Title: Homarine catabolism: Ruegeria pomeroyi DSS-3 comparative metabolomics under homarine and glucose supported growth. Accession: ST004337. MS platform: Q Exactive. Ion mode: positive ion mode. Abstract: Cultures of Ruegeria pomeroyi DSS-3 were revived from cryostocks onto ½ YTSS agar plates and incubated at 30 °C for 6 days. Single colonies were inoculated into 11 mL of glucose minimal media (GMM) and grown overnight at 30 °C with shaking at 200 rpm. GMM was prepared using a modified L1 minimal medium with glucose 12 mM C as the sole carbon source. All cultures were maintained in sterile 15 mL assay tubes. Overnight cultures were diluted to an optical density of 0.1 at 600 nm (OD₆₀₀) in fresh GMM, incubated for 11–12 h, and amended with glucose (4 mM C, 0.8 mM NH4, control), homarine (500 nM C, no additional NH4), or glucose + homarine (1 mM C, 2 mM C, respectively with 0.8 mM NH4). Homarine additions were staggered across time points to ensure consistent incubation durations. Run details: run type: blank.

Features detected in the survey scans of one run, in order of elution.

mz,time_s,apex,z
236.073,519,3.3e4,-
162.128,519,1.6e4,-
289.176,519,1.5e4,-
87.064,520,2.4e4,-
204.114,520,1.9e4,-
148.060,520,1.8e4,-
165.139,520,1.5e4,-
106.053,521,4.0e4,-
235.081,521,3.6e4,-
128.071,521,2.5e4,-
278.903,521,2.3e4,-
299.222,521,2.0e4,-
97.065,521,2.0e4,-
469.938,521,2.0e4,-
247.165,521,1.7e4,-
186.113,521,1.6e4,-
179.126,521,1.5e4,-
190.050,522,5.9e4,-
79.125,522,4.8e4,-
120.091,522,2.7e4,-
60.067,522,2.4e4,-
164.107,522,2.0e4,-
289.151,523,2.8e4,-
140.959,523,2.3e4,-
367.094,523,2.2e4,-
199.169,523,2.1e4,-
256.227,523,1.9e4,-
152.107,523,1.5e4,-
215.088,523,1.5e4,-
206.102,523,1.4e4,-
172.097,523,3.1e4,-
330.086,523,2.4e4,-
210.058,523,2.3e4,-
352.259,523,2.3e4,-
351.991,523,2.2e4,-
259.147,523,2.2e4,-
156.038,524,8.6e4,-
138.055,524,7.7e4,-
125.107,524,4.6e4,-
178.033,524,3.9e4,-
109.102,524,3.2e4,-
388.124,524,2.9e4,-
176.033,524,2.8e4,-
170.129,524,1.8e4,-
113.033,525,7.5e4,-
136.971,525,5.4e4,-
196.081,525,5.2e4,-
143.154,525,3.9e4,-
148.097,525,3.4e4,-
366.142,525,2.1e4,-
80.948,526,1.6e5,-
309.101,526,1.6e5,-
199.018,526,8.3e4,-
138.091,526,7.8e4,-
213.107,526,6.6e4,-
174.039,526,3.3e4,-
188.092,526,2.1e4,-
125.130,527,1.3e5,-
60.058,527,1.2e5,-
216.107,527,7.4e4,-
347.057,527,4.7e4,-
400.887,527,3.6e4,-
106.053,527,3.1e4,-
639.176,527,2.9e4,-
148.039,527,1.9e4,-
552.871,527,1.6e4,-
153.090,528,5.5e4,-
349.994,528,3.1e4,-
60.067,528,2.2e4,-
134.097,528,1.9e4,-
164.136,528,1.9e4,-
167.107,528,1.9e4,-
176.039,529,6.5e4,-
256.263,529,3.6e4,-
228.143,529,2.8e4,-
167.163,529,2.7e4,-
311.233,529,1.8e4,-
226.776,529,1.7e4,-
234.995,529,1.7e4,-
214.992,529,1.5e4,-
200.112,530,1.3e5,-
292.035,530,9.1e4,-
127.140,530,9.1e4,-
117.114,530,7.2e4,-
280.183,530,3.3e4,-
294.032,530,3.1e4,-
155.087,530,2.4e4,-
148.034,530,2.2e4,-
111.081,530,2.1e4,-
724.974,530,1.9e4,-
98.919,530,1.6e4,-
218.211,530,1.4e4,-
82.946,531,5.6e4,-
96.922,531,3.9e4,-
81.135,531,3.0e4,-
171.138,531,2.5e4,-
278.211,531,1.5e4,-
244.118,532,5.5e4,-
244.191,532,2.3e4,-
114.055,532,1.9e4,-
384.358,532,1.8e4,-
139.123,533,4.9e4,-
226.107,533,4.0e4,-
97.992,533,3.6e4,-
133.064,533,2.7e4,-
284.295,533,1.6e4,-
123.923,533,1.5e4,-
250.988,534,6.6e4,-
170.100,534,3.6e4,-
173.128,534,2.3e4,-
192.175,534,1.8e4,-
162.128,534,1.8e4,-
126.053,534,1.5e4,-
420.332,534,1.5e4,-
184.030,535,1.8e4,-
101.035,535,1.5e4,-
396.916,535,1.4e4,-
183.102,535,1.4e4,-
355.368,536,1.9e4,-
245.150,536,1.7e4,-
95.086,536,2.6e4,-
140.011,536,1.6e4,-
128.144,537,4.4e4,-
129.102,537,4.3e4,-
371.327,537,1.8e4,-
188.128,537,1.7e4,-
112.062,538,3.5e4,-
213.094,538,2.5e4,-
120.056,538,2.2e4,-
98.091,538,2.0e4,-
60.067,538,1.9e4,-
216.095,538,1.7e4,-
102.055,538,1.6e4,-
340.348,538,1.5e4,-
206.102,538,1.5e4,-
261.145,539,4.4e4,-
98.985,539,3.0e4,-
87.092,539,2.8e4,-
96.056,539,2.7e4,-
117.103,539,2.5e4,-
168.069,539,2.4e4,-
115.051,539,2.2e4,-
156.077,539,2.2e4,-
151.087,539,2.1e4,-
141.066,539,2.0e4,-
128.082,539,1.8e4,-
108.057,539,1.6e4,-
198.113,539,1.6e4,-
257.151,539,1.4e4,-
150.103,539,1.4e4,-
210.058,541,1.7e4,-
95.050,543,2.1e4,-
182.118,543,1.5e4,-
146.081,544,1.8e4,-
99.045,544,1.5e4,-
127.050,545,2.3e4,-
332.185,545,1.6e4,-
189.139,545,1.4e4,-
233.112,547,2.1e4,-
148.060,548,1.8e4,-
106.053,549,3.6e4,-
124.076,550,1.7e4,-
313.983,551,5.8e4,-
224.128,553,3.2e4,-
156.138,553,1.9e4,-
143.082,554,1.6e5,-
123.081,554,3.4e4,-
186.185,554,1.6e4,-
237.196,554,1.6e4,-
154.123,554,1.9e4,-
249.196,555,9.2e4,1
199.180,555,2.3e4,-
312.987,555,1.7e4,-
101.108,555,1.7e4,-
150.091,555,1.6e4,-
273.123,556,1.6e4,-
556.534,556,1.6e4,-
60.067,557,2.1e4,-
288.290,557,1.9e4,-
182.081,557,1.9e4,-
93.022,558,7.1e4,-
157.170,558,2.0e4,-
144.138,558,1.6e4,-
733.996,559,2.4e4,-
217.107,559,2.1e4,-
168.961,559,1.6e4,-
168.123,559,1.6e4,-
124.076,560,1.5e4,-
213.094,561,2.9e4,-
420.332,561,2.2e4,-
89.116,561,2.0e4,-
106.053,562,3.5e4,-
67.030,562,2.3e4,-
169.093,562,2.2e4,-
158.981,562,1.7e4,-
195.121,563,6.2e4,-
201.092,563,3.3e4,-
138.969,563,2.1e4,-
735.993,563,2.1e4,-
91.051,563,2.1e4,-
